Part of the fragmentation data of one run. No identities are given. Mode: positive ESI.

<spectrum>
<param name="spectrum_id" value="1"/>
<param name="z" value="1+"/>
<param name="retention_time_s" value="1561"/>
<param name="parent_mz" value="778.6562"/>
<mass_to_charge>184.0733 209.0108 221.0479 225.0051 237.0422 239.0596 243.0162 253.0377 255.0532 271.0479</mass_to_charge>
<intensity>72 17 70 19 100 49 10 50 19 16</intensity>
</spectrum>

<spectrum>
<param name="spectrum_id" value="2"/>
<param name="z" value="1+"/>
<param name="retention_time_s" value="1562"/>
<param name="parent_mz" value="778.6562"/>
<mass_to_charge>731.5793 743.5856 760.6294 761.5721 763.2792</mass_to_charge>
<intensity>6 100 12 23 2</intensity>
</spectrum>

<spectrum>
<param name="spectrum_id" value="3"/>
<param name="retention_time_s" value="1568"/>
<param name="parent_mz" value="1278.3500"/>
<mass_to_charge>280.9765 354.9887 355.9690 428.9991 431.0146 503.1229 504.0828 505.0071 1259.9008 1260.9332</mass_to_charge>
<intensity>30 100 30 79 31 49 28 33 89 41</intensity>
</spectrum>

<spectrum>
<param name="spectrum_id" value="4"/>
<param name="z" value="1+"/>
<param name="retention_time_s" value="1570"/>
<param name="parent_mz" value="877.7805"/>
<mass_to_charge>423.3606 425.3587 451.3179 453.3452 469.3300 523.4664 683.5790 693.5699 694.5870 877.7924</mass_to_charge>
<intensity>11 11 36 58 18 100 15 14 41 9</intensity>
</spectrum>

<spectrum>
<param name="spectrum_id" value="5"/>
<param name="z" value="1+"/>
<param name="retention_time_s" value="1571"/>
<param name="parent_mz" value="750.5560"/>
<mass_to_charge>512.3723 663.3568 676.4440 687.4772 690.7404 692.1829 715.3474 731.6725 732.5259 733.4954</mass_to_charge>
<intensity>22 30 11 16 27 30 51 16 100 43</intensity>
</spectrum>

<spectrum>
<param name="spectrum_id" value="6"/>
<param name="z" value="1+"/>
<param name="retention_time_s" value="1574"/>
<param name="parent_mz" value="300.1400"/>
<mass_to_charge>156.0063 165.0346 171.0285 212.1672 240.2292 240.9213 268.0866 281.2715 282.2022 283.1096</mass_to_charge>
<intensity>10 10 9 12 17 11 11 9 48 100</intensity>
</spectrum>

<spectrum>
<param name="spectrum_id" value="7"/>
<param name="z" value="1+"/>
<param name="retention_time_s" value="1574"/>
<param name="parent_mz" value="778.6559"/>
<mass_to_charge>95.0847 209.0107 221.0482 237.0428 239.0584 253.0375 255.0542 271.0475 507.4440 535.4736</mass_to_charge>
<intensity>13 26 82 100 62 56 19 22 32 16</intensity>
</spectrum>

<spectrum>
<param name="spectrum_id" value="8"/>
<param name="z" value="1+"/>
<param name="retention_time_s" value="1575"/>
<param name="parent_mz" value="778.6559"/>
<mass_to_charge>507.3195 731.4891 743.4742 760.7737 761.5735</mass_to_charge>
<intensity>4 7 100 13 21</intensity>
</spectrum>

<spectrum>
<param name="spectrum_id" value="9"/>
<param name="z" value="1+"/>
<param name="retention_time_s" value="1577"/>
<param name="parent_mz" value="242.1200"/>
<mass_to_charge>142.0318 169.1578 181.9012 182.9828 184.1576 196.0160 200.0449 214.1932 224.0660 225.0142</mass_to_charge>
<intensity>6 12 83 6 5 15 19 7 100 24</intensity>
</spectrum>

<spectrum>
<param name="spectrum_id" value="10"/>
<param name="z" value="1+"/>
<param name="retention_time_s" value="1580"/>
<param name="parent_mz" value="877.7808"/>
<mass_to_charge>423.3220 425.3259 451.2978 453.3234 469.2920 523.4393 599.3890 683.5604 693.5107 712.5590</mass_to_charge>
<intensity>19 23 13 71 48 100 20 34 11 14</intensity>
</spectrum>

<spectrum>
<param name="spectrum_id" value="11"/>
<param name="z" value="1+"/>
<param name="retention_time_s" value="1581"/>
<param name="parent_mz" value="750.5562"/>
<mass_to_charge>390.3280 663.5043 665.2861 687.4996 690.5417 714.5322 715.6119 732.4915 733.5507 750.5547</mass_to_charge>
<intensity>8 14 10 10 21 10 31 46 26 100</intensity>
</spectrum>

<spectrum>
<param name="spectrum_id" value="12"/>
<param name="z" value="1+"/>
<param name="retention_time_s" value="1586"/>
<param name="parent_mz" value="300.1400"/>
<mass_to_charge>167.8273 210.0752 215.0243 239.9974 241.2795 247.1768 253.8380 265.1986 282.2264 283.3318</mass_to_charge>
<intensity>15 13 9 12 13 10 21 39 100 83</intensity>
</spectrum>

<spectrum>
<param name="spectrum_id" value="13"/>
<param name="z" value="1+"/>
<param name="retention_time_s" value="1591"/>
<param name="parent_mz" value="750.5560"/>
<mass_to_charge>338.3087 665.4823 687.4304 690.7634 692.3627 715.6203 731.7138 732.6273 733.4105 750.5642</mass_to_charge>
<intensity>8 9 11 10 11 14 16 48 14 100</intensity>
</spectrum>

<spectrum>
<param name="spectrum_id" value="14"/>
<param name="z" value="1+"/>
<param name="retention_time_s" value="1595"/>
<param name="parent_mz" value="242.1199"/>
<mass_to_charge>98.0568 169.0545 182.0625 183.2131 196.0721 197.0893 207.1953 223.1803 224.2119 225.1464</mass_to_charge>
<intensity>25 33 100 14 24 11 11 15 100 41</intensity>
</spectrum>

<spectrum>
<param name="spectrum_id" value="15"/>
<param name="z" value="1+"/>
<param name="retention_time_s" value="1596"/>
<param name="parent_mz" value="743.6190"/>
<mass_to_charge>193.0165 209.0115 221.0479 225.0063 227.0217 237.0426 239.0583 253.0375 255.0536 271.0479</mass_to_charge>
<intensity>18 34 78 22 13 100 59 50 19 17</intensity>
</spectrum>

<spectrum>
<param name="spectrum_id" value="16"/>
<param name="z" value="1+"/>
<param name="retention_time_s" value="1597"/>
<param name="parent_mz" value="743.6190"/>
<mass_to_charge>461.2328 473.2346 479.1951 489.2347 491.2589 507.2721 713.4661 725.4797 731.5607 743.6220</mass_to_charge>
<intensity>37 74 15 36 34 15 27 100 14 48</intensity>
</spectrum>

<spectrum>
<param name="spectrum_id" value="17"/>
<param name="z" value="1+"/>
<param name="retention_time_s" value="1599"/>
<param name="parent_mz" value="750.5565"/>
<mass_to_charge>102.1285 112.1443 117.9265 243.2982 257.2056 274.8554 351.1686 404.4639 457.6521 503.8984</mass_to_charge>
<intensity>77 69 81 83 82 71 88 100 86 86</intensity>
</spectrum>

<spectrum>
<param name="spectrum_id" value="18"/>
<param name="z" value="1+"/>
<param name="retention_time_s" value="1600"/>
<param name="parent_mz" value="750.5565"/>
<mass_to_charge>663.5251 665.3559 687.6363 690.5371 691.5056 692.4379 714.7280 715.7209 732.6235 733.6354</mass_to_charge>
<intensity>19 11 13 21 13 19 16 14 100 39</intensity>
</spectrum>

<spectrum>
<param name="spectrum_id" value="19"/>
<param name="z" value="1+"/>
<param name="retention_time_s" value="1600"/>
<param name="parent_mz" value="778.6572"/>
<mass_to_charge>184.0727 209.0119 221.0479 225.0070 227.0224 237.0425 239.0582 253.0378 255.0511 271.0493</mass_to_charge>
<intensity>27 23 84 19 18 100 52 60 12 16</intensity>
</spectrum>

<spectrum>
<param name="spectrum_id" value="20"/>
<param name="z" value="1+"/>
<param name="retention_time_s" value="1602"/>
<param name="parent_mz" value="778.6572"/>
<mass_to_charge>731.5186 743.5386 760.7712 761.5750 762.6766</mass_to_charge>
<intensity>5 100 12 18 2</intensity>
</spectrum>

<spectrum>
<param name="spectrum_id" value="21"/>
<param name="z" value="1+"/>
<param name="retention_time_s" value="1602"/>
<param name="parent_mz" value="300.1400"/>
<mass_to_charge>99.9934 114.0627 168.1146 199.0317 200.0718 240.1043 241.1420 244.9552 282.3333 283.1524</mass_to_charge>
<intensity>25 17 60 60 15 72 30 42 100 97</intensity>
</spectrum>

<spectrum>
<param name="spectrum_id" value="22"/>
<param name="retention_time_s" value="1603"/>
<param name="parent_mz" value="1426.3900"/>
<mass_to_charge>326.9192 340.9218 355.0196 356.0321 429.0718 430.0550 503.0570 1407.3903 1408.0817 1408.9690</mass_to_charge>
<intensity>13 19 38 13 52 17 25 14 100 63</intensity>
</spectrum>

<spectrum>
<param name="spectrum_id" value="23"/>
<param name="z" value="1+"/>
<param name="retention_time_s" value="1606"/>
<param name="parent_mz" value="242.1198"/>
<mass_to_charge>168.1879 169.1598 180.9732 182.0089 183.1401 184.0886 196.1519 214.1645 224.1028 225.0870</mass_to_charge>
<intensity>13 36 11 100 32 10 20 18 91 45</intensity>
</spectrum>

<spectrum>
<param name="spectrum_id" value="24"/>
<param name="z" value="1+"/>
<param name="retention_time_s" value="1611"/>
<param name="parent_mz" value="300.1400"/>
<mass_to_charge>111.0861 175.1761 179.0413 240.1546 245.0329 254.2529 255.9711 272.3123 282.2998 283.2359</mass_to_charge>
<intensity>15 36 13 17 25 13 17 14 83 100</intensity>
</spectrum>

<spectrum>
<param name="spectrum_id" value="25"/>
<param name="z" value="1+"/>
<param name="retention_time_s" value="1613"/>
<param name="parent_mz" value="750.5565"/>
<mass_to_charge>430.3813 663.5901 665.4758 690.5194 691.5471 692.3697 715.4833 732.0157 732.6510 733.5740</mass_to_charge>
<intensity>17 35 18 26 26 31 44 45 100 61</intensity>
</spectrum>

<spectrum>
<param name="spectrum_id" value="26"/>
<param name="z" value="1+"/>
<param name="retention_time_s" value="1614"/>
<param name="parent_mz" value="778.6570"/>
<mass_to_charge>184.0732 209.0121 221.0481 237.0432 239.0581 253.0375 255.0534 271.0494 522.5230</mass_to_charge>
<intensity>100 3 10 12 7 8 3 2 4</intensity>
</spectrum>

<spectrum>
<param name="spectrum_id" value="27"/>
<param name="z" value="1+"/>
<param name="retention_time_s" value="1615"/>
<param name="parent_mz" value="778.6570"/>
<mass_to_charge>731.4435 743.4630 760.5809 761.4614 762.3187</mass_to_charge>
<intensity>6 100 11 24 2</intensity>
</spectrum>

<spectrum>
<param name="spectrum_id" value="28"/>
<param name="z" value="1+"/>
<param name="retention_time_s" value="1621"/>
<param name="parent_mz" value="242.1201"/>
<mass_to_charge>98.0388 169.1697 181.9981 183.1421 196.1919 200.0353 206.2516 214.1233 224.0583 225.1349</mass_to_charge>
<intensity>14 24 100 14 16 16 11 9 86 36</intensity>
</spectrum>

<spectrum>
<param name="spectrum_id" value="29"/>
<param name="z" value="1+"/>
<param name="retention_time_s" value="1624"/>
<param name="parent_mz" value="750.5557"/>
<mass_to_charge>663.5042 687.6657 689.6998 691.3915 692.4506 706.5843 715.6782 731.9099 732.6185 733.5776</mass_to_charge>
<intensity>45 20 17 18 18 18 54 76 100 56</intensity>
</spectrum>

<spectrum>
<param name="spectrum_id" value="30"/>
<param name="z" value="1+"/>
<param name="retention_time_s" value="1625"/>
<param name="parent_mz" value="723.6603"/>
<mass_to_charge>367.2531 369.2916 385.2620 399.2485 663.2676 688.5103 704.7137 705.6735 706.6085 723.6545</mass_to_charge>
<intensity>79 52 68 8 7 10 8 100 21 45</intensity>
</spectrum>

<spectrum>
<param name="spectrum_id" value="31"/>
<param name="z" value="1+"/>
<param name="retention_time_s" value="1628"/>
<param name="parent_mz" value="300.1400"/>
<mass_to_charge>114.0723 141.1345 227.0725 240.1150 245.1554 254.9341 258.9840 265.1194 282.3005 283.2419</mass_to_charge>
<intensity>12 8 8 20 19 12 7 15 38 100</intensity>
</spectrum>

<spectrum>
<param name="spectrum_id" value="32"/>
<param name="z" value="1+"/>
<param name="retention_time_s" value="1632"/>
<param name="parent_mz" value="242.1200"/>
<mass_to_charge>98.1164 126.1083 169.1070 182.0157 182.9933 196.2517 200.0681 207.0138 224.1152 225.1627</mass_to_charge>
<intensity>13 10 30 100 25 21 16 11 100 69</intensity>
</spectrum>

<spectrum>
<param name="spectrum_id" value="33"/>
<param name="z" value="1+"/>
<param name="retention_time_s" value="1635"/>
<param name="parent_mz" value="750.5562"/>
<mass_to_charge>662.7216 663.5761 665.4449 676.3261 690.6102 691.6689 731.7939 732.6520 733.6205 741.6151</mass_to_charge>
<intensity>24 24 24 15 27 12 19 100 31 21</intensity>
</spectrum>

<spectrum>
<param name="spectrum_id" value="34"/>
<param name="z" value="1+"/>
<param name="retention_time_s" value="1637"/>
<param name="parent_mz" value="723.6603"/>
<mass_to_charge>367.3490 369.2590 385.2905 663.4699 665.2414 688.3580 689.2962 705.5756 706.5356 714.8203</mass_to_charge>
<intensity>9 100 8 14 8 8 6 48 46 9</intensity>
</spectrum>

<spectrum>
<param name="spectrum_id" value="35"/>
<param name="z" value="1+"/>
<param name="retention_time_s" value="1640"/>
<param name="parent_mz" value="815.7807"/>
<mass_to_charge>509.4006 523.4175 555.6702 556.4877 570.4898 798.6875</mass_to_charge>
<intensity>8 37 6 100 12 5</intensity>
</spectrum>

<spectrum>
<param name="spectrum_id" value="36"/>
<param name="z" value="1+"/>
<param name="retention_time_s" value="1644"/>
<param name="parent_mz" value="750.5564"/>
<mass_to_charge>618.1443 663.5574 690.3541 691.4030 692.3973 714.5618 715.6278 731.9130 732.7337 733.6337</mass_to_charge>
<intensity>17 34 32 18 27 16 20 33 100 35</intensity>
</spectrum>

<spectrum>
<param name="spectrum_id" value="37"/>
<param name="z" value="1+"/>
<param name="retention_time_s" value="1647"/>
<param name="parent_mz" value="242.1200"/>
<mass_to_charge>98.0683 169.1167 182.0174 183.1197 196.0909 200.1322 206.1031 207.2301 224.2016 225.1440</mass_to_charge>
<intensity>11 27 62 17 10 17 17 7 100 23</intensity>
</spectrum>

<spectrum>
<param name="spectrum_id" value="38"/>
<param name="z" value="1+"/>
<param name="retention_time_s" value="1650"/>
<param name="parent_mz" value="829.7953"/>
<mass_to_charge>523.4910 524.4313 570.5387 571.3060 812.6882 813.7173</mass_to_charge>
<intensity>52 12 100 34 7 2</intensity>
</spectrum>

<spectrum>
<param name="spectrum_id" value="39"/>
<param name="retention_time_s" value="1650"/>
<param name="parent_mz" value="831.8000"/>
<mass_to_charge>523.8464 524.6472 525.4698 570.3885 570.9888 571.6306 572.2429 573.1917 813.6349 814.6517</mass_to_charge>
<intensity>47 61 31 10 85 100 73 8 8 5</intensity>
</spectrum>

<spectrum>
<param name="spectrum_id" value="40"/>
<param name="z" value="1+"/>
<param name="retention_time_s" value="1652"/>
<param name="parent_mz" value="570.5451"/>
<mass_to_charge>135.0730 225.1854 226.2090 254.2812 272.2893 273.2502 299.2241 328.3113 496.4863 570.5389</mass_to_charge>
<intensity>13 54 9 31 100 19 19 15 10 15</intensity>
</spectrum>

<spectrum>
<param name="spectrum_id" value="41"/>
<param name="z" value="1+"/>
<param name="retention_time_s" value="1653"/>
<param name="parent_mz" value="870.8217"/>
<mass_to_charge>523.2719 551.5209 569.4340 770.9190 796.6815 824.6642 834.8977 850.8005 852.6984 853.5976</mass_to_charge>
<intensity>24 27 20 27 19 23 28 23 100 20</intensity>
</spectrum>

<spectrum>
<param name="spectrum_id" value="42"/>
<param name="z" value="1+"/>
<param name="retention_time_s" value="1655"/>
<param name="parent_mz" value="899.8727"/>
<mass_to_charge>288.2567 577.5140 578.5073 600.5076 626.6086 769.5306 839.5265 863.8056 881.8617 882.7355</mass_to_charge>
<intensity>13 50 65 26 12 11 31 15 33 100</intensity>
</spectrum>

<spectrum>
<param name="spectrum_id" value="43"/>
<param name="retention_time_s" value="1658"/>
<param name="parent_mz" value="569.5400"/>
<mass_to_charge>123.0317 135.0436 137.0518 149.0015 225.1562 254.2759 272.2789 299.2112 328.2993 496.4406</mass_to_charge>
<intensity>6 12 7 7 46 28 100 9 16 10</intensity>
</spectrum>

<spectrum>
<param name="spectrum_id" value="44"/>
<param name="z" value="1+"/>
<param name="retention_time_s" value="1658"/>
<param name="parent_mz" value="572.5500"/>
<mass_to_charge>225.1414 226.1477 254.2711 255.2426 272.2495 273.2565 300.2856 328.2638 329.2814 497.4869</mass_to_charge>
<intensity>50 40 21 23 88 100 12 17 21 17</intensity>
</spectrum>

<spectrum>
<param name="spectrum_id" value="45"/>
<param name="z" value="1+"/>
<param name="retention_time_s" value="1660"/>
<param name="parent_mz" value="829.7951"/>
<mass_to_charge>523.4886 524.4874 569.7336 570.6085 571.5482 813.7892</mass_to_charge>
<intensity>22 38 3 52 100 6</intensity>
</spectrum>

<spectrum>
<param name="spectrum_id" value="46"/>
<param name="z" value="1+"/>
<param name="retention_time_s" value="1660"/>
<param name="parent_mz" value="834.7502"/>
<mass_to_charge>95.0853 225.2213 272.2967 523.4717 545.4543 569.5392 570.5472 591.5218 592.5286 834.7535</mass_to_charge>
<intensity>1 2 1 9 8 1 20 1 20 100</intensity>
</spectrum>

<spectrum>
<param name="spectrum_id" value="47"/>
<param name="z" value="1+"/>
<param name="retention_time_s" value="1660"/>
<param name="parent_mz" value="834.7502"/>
<mass_to_charge>523.4324 545.4174 546.4766 570.5099 591.5143 592.5080 593.4697</mass_to_charge>
<intensity>5 33 3 13 6 100 6</intensity>
</spectrum>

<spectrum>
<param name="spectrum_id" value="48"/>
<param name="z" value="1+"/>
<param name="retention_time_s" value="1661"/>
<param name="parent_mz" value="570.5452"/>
<mass_to_charge>135.0624 225.1786 226.2105 254.2543 272.2883 273.2802 299.2560 328.3640 496.5453 570.5414</mass_to_charge>
<intensity>3 12 3 7 28 6 5 6 3 100</intensity>
</spectrum>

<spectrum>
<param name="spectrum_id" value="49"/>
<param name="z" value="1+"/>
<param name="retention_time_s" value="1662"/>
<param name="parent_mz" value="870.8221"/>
<mass_to_charge>255.1942 551.4624 710.6768 810.7288 811.6395 812.8594 824.7114 851.6095 852.7335 853.7144</mass_to_charge>
<intensity>28 25 20 27 27 28 44 60 100 74</intensity>
</spectrum>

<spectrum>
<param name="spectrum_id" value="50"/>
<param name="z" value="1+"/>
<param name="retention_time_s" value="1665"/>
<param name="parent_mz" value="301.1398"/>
<mass_to_charge>111.0223 152.1399 188.9355 201.1494 240.2133 241.0694 245.2740 255.2324 282.1652 283.2644</mass_to_charge>
<intensity>18 17 16 13 100 27 13 14 12 37</intensity>
</spectrum>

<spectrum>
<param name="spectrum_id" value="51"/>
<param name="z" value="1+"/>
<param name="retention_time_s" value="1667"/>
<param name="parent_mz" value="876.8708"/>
<mass_to_charge>569.7955 570.5258 571.4905 577.4808 602.4991 603.5234 616.8539 617.6022 859.8024</mass_to_charge>
<intensity>7 100 4 2 2 2 4 48 13</intensity>
</spectrum>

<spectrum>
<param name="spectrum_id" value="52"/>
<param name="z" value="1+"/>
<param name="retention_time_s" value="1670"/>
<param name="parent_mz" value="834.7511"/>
<mass_to_charge>109.1010 225.2214 272.2964 523.4713 545.4539 569.5428 570.5469 591.5216 592.5283 834.7530</mass_to_charge>
<intensity>1 2 1 9 7 1 21 1 20 100</intensity>
</spectrum>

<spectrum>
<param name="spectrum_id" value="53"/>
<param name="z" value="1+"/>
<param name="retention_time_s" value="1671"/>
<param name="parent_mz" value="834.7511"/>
<mass_to_charge>523.4742 545.3870 570.4532 591.5129 592.4839 593.4269 817.6144</mass_to_charge>
<intensity>4 31 13 3 100 3 2</intensity>
</spectrum>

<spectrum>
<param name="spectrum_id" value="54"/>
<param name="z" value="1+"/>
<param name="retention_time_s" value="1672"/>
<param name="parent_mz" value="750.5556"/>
<mass_to_charge>365.3524 689.5048 690.4507 692.5469 714.8566 715.7642 731.9702 732.6691 733.6654 741.6722</mass_to_charge>
<intensity>20 20 35 35 24 22 30 100 27 24</intensity>
</spectrum>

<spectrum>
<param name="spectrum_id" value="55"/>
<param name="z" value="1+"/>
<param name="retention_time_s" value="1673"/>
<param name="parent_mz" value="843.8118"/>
<mass_to_charge>523.3759 537.4143 570.4215 584.4310 825.6982 826.6556</mass_to_charge>
<intensity>35 12 18 100 6 6</intensity>
</spectrum>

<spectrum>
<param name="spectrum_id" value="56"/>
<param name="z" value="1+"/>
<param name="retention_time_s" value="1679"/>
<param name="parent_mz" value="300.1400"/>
<mass_to_charge>151.1326 163.9831 212.1625 223.1368 237.1273 240.2692 245.2340 282.2034 283.0414 283.7007</mass_to_charge>
<intensity>28 20 19 19 20 84 13 100 47 27</intensity>
</spectrum>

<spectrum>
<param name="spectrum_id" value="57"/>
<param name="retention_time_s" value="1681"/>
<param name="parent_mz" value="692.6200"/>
<mass_to_charge>369.3140 370.2372 371.2507 414.1615 632.4872 634.3289 656.3644 657.4719 674.4982 675.4126</mass_to_charge>
<intensity>20 67 48 15 22 19 15 30 95 100</intensity>
</spectrum>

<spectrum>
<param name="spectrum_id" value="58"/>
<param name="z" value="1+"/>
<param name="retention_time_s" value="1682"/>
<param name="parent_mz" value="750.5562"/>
<mass_to_charge>390.2615 663.4488 676.2513 690.4731 715.4649 731.6576 732.4968 733.5444 741.4008 742.3578</mass_to_charge>
<intensity>29 29 18 31 22 24 100 28 15 18</intensity>
</spectrum>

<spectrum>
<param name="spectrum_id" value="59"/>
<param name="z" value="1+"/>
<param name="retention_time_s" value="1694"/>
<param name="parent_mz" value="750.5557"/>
<mass_to_charge>663.4249 665.2155 674.5982 678.6362 690.3090 691.4350 715.4084 731.9499 732.6530 733.6583</mass_to_charge>
<intensity>35 44 38 34 37 30 63 51 100 33</intensity>
</spectrum>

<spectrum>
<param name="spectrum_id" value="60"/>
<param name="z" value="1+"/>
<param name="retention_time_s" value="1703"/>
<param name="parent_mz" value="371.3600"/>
<mass_to_charge>162.0874 190.1503 234.1957 244.1924 245.1969 258.2113 259.1968 260.2426 288.2668 289.2542</mass_to_charge>
<intensity>67 58 55 100 63 53 65 57 48 61</intensity>
</spectrum>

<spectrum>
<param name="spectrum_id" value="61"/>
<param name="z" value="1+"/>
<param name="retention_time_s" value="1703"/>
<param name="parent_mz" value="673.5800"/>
<mass_to_charge>303.1343 304.1341 305.1365 369.1800 370.2827 371.3126 655.5363</mass_to_charge>
<intensity>100 93 21 3 4 3 6</intensity>
</spectrum>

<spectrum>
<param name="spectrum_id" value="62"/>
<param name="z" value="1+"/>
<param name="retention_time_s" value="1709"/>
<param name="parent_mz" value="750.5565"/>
<mass_to_charge>382.2648 663.4601 665.3258 690.3137 691.2834 692.4267 715.0283 731.8864 732.6558 733.7159</mass_to_charge>
<intensity>26 32 19 32 20 24 18 30 100 30</intensity>
</spectrum>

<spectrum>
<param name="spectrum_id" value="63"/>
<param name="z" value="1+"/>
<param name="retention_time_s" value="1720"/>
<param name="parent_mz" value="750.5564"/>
<mass_to_charge>614.2368 665.3696 689.8267 690.5673 692.3474 714.8864 731.8231 732.5941 733.5413 741.4580</mass_to_charge>
<intensity>32 26 28 39 53 60 49 100 30 34</intensity>
</spectrum>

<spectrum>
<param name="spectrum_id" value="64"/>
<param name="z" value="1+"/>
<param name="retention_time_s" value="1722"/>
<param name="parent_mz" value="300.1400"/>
<mass_to_charge>158.9133 181.1505 226.0462 239.9071 244.1818 261.9879 266.1839 268.2436 282.3165 283.3249</mass_to_charge>
<intensity>41 13 16 16 15 15 12 28 100 77</intensity>
</spectrum>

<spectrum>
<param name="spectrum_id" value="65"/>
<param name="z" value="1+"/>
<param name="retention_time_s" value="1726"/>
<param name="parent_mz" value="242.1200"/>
<mass_to_charge>126.0354 168.0997 169.0367 182.0012 182.9899 184.0611 196.1430 199.9399 224.2036 225.1493</mass_to_charge>
<intensity>12 11 26 90 35 23 20 24 100 45</intensity>
</spectrum>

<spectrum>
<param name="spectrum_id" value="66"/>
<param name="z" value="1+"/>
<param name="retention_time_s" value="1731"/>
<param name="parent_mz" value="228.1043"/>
<mass_to_charge>167.2167 168.0853 169.1913 170.1267 182.2140 186.0917 187.0299 193.1956 210.1263 211.2061</mass_to_charge>
<intensity>14 36 58 48 34 26 16 42 98 100</intensity>
</spectrum>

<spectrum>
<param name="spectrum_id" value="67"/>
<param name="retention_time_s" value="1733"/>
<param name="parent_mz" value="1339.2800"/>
<mass_to_charge>680.5631 681.7230 958.0743 1124.1328 1207.9834 1277.3868 1280.1049 1309.7584 1321.1577 1322.2650</mass_to_charge>
<intensity>86 100 22 17 30 17 33 72 17 28</intensity>
</spectrum>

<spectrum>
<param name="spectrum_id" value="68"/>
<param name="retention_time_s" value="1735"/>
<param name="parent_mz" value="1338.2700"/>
<mass_to_charge>335.2263 515.3979 680.4906 1121.8516 1247.7942 1277.9983 1284.1617 1285.0165 1319.2412 1320.4495</mass_to_charge>
<intensity>16 17 100 22 19 49 18 16 23 33</intensity>
</spectrum>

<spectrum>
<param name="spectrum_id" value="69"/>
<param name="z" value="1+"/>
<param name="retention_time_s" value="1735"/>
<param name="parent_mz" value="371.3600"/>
<mass_to_charge>162.0665 230.1108 243.1094 244.1617 245.1469 258.1439 259.1748 260.1501 274.1866 288.2004</mass_to_charge>
<intensity>63 46 57 100 50 71 55 75 59 68</intensity>
</spectrum>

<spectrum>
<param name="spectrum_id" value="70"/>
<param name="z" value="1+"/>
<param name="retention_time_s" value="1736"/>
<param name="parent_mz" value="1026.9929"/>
<mass_to_charge>369.2534 656.5590 658.5049 670.6976 696.5714 697.6630 724.5970 737.6251 738.6957 750.6055</mass_to_charge>
<intensity>100 16 46 7 11 9 9 38 22 8</intensity>
</spectrum>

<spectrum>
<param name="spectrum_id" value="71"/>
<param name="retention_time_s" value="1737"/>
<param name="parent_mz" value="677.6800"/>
<mass_to_charge>251.1866 310.2926 369.3214 370.2682 371.2922 617.3279 659.5179 660.5040 661.4208 677.6851</mass_to_charge>
<intensity>15 19 33 100 87 29 71 42 52 54</intensity>
</spectrum>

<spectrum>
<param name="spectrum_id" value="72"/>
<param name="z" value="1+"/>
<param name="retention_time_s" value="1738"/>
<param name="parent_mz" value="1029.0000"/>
<mass_to_charge>369.2679 370.2364 371.2208 658.5197 659.5836 660.5040 698.5990 738.5947 739.6807 998.7798</mass_to_charge>
<intensity>79 100 36 24 44 32 32 28 45 32</intensity>
</spectrum>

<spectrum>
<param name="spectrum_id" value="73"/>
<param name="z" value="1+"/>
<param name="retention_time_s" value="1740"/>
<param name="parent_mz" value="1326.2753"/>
<mass_to_charge>845.2685 937.7198 987.3785 1238.9250 1242.6351 1266.8427 1268.8870 1284.4629 1297.1289 1298.7347</mass_to_charge>
<intensity>33 51 35 48 44 43 100 34 65 56</intensity>
</spectrum>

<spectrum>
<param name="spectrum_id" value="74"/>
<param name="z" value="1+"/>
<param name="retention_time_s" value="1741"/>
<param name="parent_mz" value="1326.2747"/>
<mass_to_charge>1068.0258 1179.9973 1190.9720 1252.0184 1266.3839 1284.8163 1290.0874 1296.3530 1308.2451 1309.1920</mass_to_charge>
<intensity>45 55 48 49 92 48 48 70 100 45</intensity>
</spectrum>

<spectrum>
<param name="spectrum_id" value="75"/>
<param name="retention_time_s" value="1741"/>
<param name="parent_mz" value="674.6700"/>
<mass_to_charge>135.1161 147.1165 161.1327 305.2446 306.2482 369.3517 370.3552</mass_to_charge>
<intensity>2 5 4 100 66 12 15</intensity>
</spectrum>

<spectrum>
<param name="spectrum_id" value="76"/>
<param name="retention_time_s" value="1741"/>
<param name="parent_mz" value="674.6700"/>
<mass_to_charge>305.1615 306.1760 307.1544 369.2615 370.3365 656.4372 657.4543</mass_to_charge>
<intensity>100 65 2 7 5 6 6</intensity>
</spectrum>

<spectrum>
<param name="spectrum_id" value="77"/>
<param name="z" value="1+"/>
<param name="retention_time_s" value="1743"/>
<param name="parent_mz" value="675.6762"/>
<mass_to_charge>225.0567 244.2098 367.2362 369.4367 370.3447 489.3139 546.5325 603.2272 658.7380 659.5577</mass_to_charge>
<intensity>7 7 9 61 100 7 8 8 15 12</intensity>
</spectrum>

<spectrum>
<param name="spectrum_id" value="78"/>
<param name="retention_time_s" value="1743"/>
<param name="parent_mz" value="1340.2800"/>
<mass_to_charge>681.5954 682.7806 1087.9208 1208.9576 1251.8776 1303.8644 1309.0315 1310.1257 1322.3080 1323.1049</mass_to_charge>
<intensity>84 87 73 52 82 62 54 53 57 100</intensity>
</spectrum>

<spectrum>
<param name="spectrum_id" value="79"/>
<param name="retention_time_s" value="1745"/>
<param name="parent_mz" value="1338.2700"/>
<mass_to_charge>680.6545 917.6276 1036.0804 1190.2942 1249.8112 1278.1659 1280.0844 1291.6516 1303.2081 1319.8599</mass_to_charge>
<intensity>90 21 19 19 26 100 41 46 19 38</intensity>
</spectrum>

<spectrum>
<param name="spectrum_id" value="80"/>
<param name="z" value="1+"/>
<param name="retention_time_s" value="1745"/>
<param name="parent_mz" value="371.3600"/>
<mass_to_charge>136.0330 161.0571 162.0745 234.1591 244.1959 245.2161 258.1841 259.1721 260.2177 289.2369</mass_to_charge>
<intensity>64 60 75 63 100 81 65 61 62 66</intensity>
</spectrum>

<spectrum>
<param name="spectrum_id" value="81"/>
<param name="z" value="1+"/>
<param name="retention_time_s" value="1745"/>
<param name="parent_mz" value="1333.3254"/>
<mass_to_charge>598.7047 1029.9692 1162.0099 1204.3962 1245.2975 1274.3182 1275.0934 1276.4503 1277.2083 1316.2247</mass_to_charge>
<intensity>19 20 30 22 26 75 23 22 25 100</intensity>
</spectrum>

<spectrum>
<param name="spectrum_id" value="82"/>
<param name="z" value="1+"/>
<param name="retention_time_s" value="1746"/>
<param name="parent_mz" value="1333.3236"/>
<mass_to_charge>1051.9424 1202.0979 1216.0886 1248.2799 1272.9922 1276.0480 1287.8016 1289.4314 1303.2738 1315.0710</mass_to_charge>
<intensity>30 42 22 24 48 44 21 22 25 100</intensity>
</spectrum>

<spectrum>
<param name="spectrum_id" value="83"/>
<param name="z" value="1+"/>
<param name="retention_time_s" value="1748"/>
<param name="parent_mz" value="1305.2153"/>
<mass_to_charge>1007.8353 1232.0662 1244.3806 1246.0786 1248.8903 1252.6953 1270.3552 1276.2509 1287.9185 1288.7827</mass_to_charge>
<intensity>22 30 16 100 21 17 28 20 72 24</intensity>
</spectrum>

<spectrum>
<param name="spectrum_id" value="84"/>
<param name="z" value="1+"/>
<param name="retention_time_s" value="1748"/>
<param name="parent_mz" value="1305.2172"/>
<mass_to_charge>1072.9294 1217.2805 1220.1879 1245.3096 1246.1360 1246.9801 1269.8668 1286.8621 1287.9272 1305.2290</mass_to_charge>
<intensity>9 9 6 6 5 7 8 35 9 100</intensity>
</spectrum>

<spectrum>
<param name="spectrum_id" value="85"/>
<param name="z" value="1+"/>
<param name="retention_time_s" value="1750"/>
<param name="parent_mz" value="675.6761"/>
<mass_to_charge>305.2286 306.1503 485.3502 587.4124 613.4879 615.2869 617.4500 639.4543 657.5420 658.5697</mass_to_charge>
<intensity>12 10 7 14 7 35 15 11 100 9</intensity>
</spectrum>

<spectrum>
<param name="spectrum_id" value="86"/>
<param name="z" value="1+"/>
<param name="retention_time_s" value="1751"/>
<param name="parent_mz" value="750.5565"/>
<mass_to_charge>613.6777 615.0362 663.4260 665.2527 690.6285 692.3261 731.6204 732.5377 733.4773 750.5464</mass_to_charge>
<intensity>25 18 29 28 28 29 17 49 23 100</intensity>
</spectrum>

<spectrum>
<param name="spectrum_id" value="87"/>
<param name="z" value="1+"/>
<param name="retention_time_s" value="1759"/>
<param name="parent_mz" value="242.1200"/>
<mass_to_charge>98.0240 156.1894 168.1415 169.1073 182.0562 182.9847 196.1759 206.1064 224.1390 225.1909</mass_to_charge>
<intensity>20 14 18 39 94 32 17 13 100 34</intensity>
</spectrum>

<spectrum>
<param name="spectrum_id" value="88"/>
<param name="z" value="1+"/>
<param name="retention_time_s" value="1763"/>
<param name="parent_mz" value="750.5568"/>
<mass_to_charge>614.4142 663.6102 665.3004 688.3704 690.6578 691.4797 692.4724 723.9395 732.6471 733.5377</mass_to_charge>
<intensity>27 36 32 21 56 30 69 22 100 43</intensity>
</spectrum>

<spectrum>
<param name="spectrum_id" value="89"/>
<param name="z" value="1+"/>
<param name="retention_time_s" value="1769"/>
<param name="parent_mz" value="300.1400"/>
<mass_to_charge>80.0553 136.9883 149.1714 162.0059 169.0651 240.0884 271.0650 282.0877 283.1928 283.8277</mass_to_charge>
<intensity>13 12 11 30 11 19 45 19 100 11</intensity>
</spectrum>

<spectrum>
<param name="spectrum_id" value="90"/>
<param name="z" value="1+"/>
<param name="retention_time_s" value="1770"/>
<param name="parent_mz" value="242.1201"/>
<mass_to_charge>98.1267 164.1523 169.2016 182.0426 183.1073 196.1473 200.1252 206.1957 224.2009 225.2122</mass_to_charge>
<intensity>13 11 35 100 19 26 23 26 85 36</intensity>
</spectrum>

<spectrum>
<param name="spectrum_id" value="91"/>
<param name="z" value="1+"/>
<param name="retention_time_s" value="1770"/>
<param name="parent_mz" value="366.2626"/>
<mass_to_charge>151.0722 164.1039 197.2080 229.9039 282.9643 320.2906 330.2014 348.2181 348.3269 349.3115</mass_to_charge>
<intensity>26 25 27 25 25 30 36 100 40 25</intensity>
</spectrum>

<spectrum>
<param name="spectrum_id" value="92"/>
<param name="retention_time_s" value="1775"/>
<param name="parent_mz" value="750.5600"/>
<mass_to_charge>614.1795 615.0527 665.1573 687.1347 690.4262 692.1174 693.0523 731.4659 732.4830 733.4540</mass_to_charge>
<intensity>17 34 39 20 38 55 17 39 100 35</intensity>
</spectrum>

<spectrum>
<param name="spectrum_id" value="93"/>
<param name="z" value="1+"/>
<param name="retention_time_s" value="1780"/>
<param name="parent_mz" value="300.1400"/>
<mass_to_charge>98.0629 174.0224 188.9060 239.1906 240.1049 245.1298 258.0474 264.2660 282.2520 283.3257</mass_to_charge>
<intensity>32 31 21 27 30 50 26 37 48 100</intensity>
</spectrum>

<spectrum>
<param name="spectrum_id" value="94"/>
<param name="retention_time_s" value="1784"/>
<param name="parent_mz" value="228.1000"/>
<mass_to_charge>167.9921 169.0551 170.0934 175.0688 186.0883 186.9362 192.1750 193.0990 210.0342 211.1270</mass_to_charge>
<intensity>36 53 41 30 36 44 58 57 65 100</intensity>
</spectrum>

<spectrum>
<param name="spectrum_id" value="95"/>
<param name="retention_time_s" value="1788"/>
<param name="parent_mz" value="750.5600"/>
<mass_to_charge>615.0287 663.5539 665.2854 690.4922 691.5266 692.3436 714.6818 732.6812 733.5641 750.5502</mass_to_charge>
<intensity>19 18 18 33 16 26 16 40 24 100</intensity>
</spectrum>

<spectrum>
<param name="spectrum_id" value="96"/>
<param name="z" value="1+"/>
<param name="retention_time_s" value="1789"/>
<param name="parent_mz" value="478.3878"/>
<mass_to_charge>343.0964 349.2550 391.3181 405.2076 418.0423 419.2778 420.3067 460.3508 461.3275 478.3920</mass_to_charge>
<intensity>100 19 19 24 53 58 24 97 74 63</intensity>
</spectrum>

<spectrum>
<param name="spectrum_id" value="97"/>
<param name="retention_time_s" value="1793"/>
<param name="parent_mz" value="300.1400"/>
<mass_to_charge>114.1126 123.8622 129.9418 140.0048 151.1836 239.8665 245.1746 258.1841 282.1452 283.0878</mass_to_charge>
<intensity>28 23 30 49 18 45 70 33 100 40</intensity>
</spectrum>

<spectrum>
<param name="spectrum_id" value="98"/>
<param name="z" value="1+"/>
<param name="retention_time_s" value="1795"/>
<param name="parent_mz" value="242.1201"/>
<mass_to_charge>98.1295 142.0671 169.0776 179.0505 181.9714 182.9582 183.9532 200.0267 224.1499 225.1624</mass_to_charge>
<intensity>7 9 10 5 100 13 12 12 69 16</intensity>
</spectrum>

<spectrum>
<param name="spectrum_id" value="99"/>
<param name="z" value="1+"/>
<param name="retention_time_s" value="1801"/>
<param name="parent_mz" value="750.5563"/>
<mass_to_charge>614.2613 663.4595 665.0334 689.6702 690.4993 691.5978 692.3911 714.5465 732.5499 733.6425</mass_to_charge>
<intensity>57 22 55 24 63 33 35 23 100 35</intensity>
</spectrum>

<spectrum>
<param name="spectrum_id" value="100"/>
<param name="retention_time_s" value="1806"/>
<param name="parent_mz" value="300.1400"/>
<mass_to_charge>80.9730 109.0866 111.0955 159.1592 218.2144 238.0659 239.1289 247.0170 281.7887 283.1883</mass_to_charge>
<intensity>10 11 18 13 14 10 10 13 23 100</intensity>
</spectrum>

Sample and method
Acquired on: LTQ Velos ETD
Study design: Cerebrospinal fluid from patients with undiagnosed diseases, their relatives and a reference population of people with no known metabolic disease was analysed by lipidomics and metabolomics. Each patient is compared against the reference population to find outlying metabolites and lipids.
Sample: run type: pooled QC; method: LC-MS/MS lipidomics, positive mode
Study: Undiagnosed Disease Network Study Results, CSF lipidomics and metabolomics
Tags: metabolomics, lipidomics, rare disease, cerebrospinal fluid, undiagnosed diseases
